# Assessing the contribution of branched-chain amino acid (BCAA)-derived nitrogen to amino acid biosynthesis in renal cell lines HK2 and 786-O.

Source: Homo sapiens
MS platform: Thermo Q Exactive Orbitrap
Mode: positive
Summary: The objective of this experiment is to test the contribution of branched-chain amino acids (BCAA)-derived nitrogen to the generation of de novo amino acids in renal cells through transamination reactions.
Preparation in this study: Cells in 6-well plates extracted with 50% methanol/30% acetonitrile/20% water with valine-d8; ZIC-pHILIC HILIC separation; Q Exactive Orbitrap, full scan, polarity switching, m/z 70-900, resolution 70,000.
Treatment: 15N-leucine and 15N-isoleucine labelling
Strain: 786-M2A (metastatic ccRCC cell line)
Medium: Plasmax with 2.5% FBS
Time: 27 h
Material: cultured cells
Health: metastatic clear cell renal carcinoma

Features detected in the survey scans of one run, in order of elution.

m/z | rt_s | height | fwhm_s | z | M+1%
706.793 | 939 | 1.2e5 | 8 | - | -
176.989 | 939 | 9.0e4 | 191 | - | -
252.163 | 940 | 8.5e5 | 9 | 2 | 25
164.066 | 940 | 8.4e5 | 196 | - | -
176.116 | 940 | 3.5e5 | 17 | - | -
124.041 | 940 | 1.5e5 | 122 | - | -
184.081 | 940 | 8.9e4 | 149 | - | -
212.105 | 941 | 1.5e5 | 21 | - | -
151.111 | 941 | 1.3e5 | 114 | - | -
98.984 | 943 | 8.6e5 | 25 | - | -
707.362 | 944 | 1.3e5 | 25 | - | -
212.086 | 944 | 1.3e5 | 25 | - | -
622.190 | 944 | 9.9e4 | 45 | - | -
621.567 | 947 | 9.5e4 | 25 | - | -
168.123 | 947 | 8.8e4 | 200 | - | -
261.159 | 948 | 9.3e4 | 178 | - | -
247.226 | 948 | 9.2e4 | 192 | - | -
189.134 | 949 | 1.2e6 | 17 | 1 | 9
98.984 | 952 | 9.0e5 | 23 | - | -
346.031 | 953 | 4.3e5 | 209 | - | -
139.050 | 953 | 1.6e5 | 104 | - | -
252.003 | 953 | 1.0e5 | 195 | - | -
622.065 | 953 | 8.8e4 | 14 | - | -
197.153 | 953 | 8.7e4 | 162 | - | -
707.078 | 954 | 1.4e5 | 81 | - | -
326.851 | 954 | 9.7e4 | 137 | - | -
619.318 | 954 | 9.5e4 | 30 | - | -
275.257 | 956 | 1.2e5 | 193 | - | -
618.072 | 956 | 1.1e5 | 69 | - | -
149.023 | 957 | 7.4e5 | 398 | - | -
155.106 | 957 | 1.2e5 | 117 | - | -
115.075 | 957 | 1.1e5 | 196 | - | -
177.112 | 957 | 1.1e5 | 202 | - | -
190.049 | 958 | 1.7e5 | 193 | - | -
132.076 | 960 | 5.5e5 | 5 | - | -
162.112 | 960 | 1.7e5 | 5 | - | -
258.109 | 960 | 1.7e5 | 12 | - | -
212.105 | 961 | 1.4e5 | 10 | - | -
283.164 | 961 | 1.2e5 | 195 | - | -
155.046 | 962 | 1.4e5 | 205 | - | -
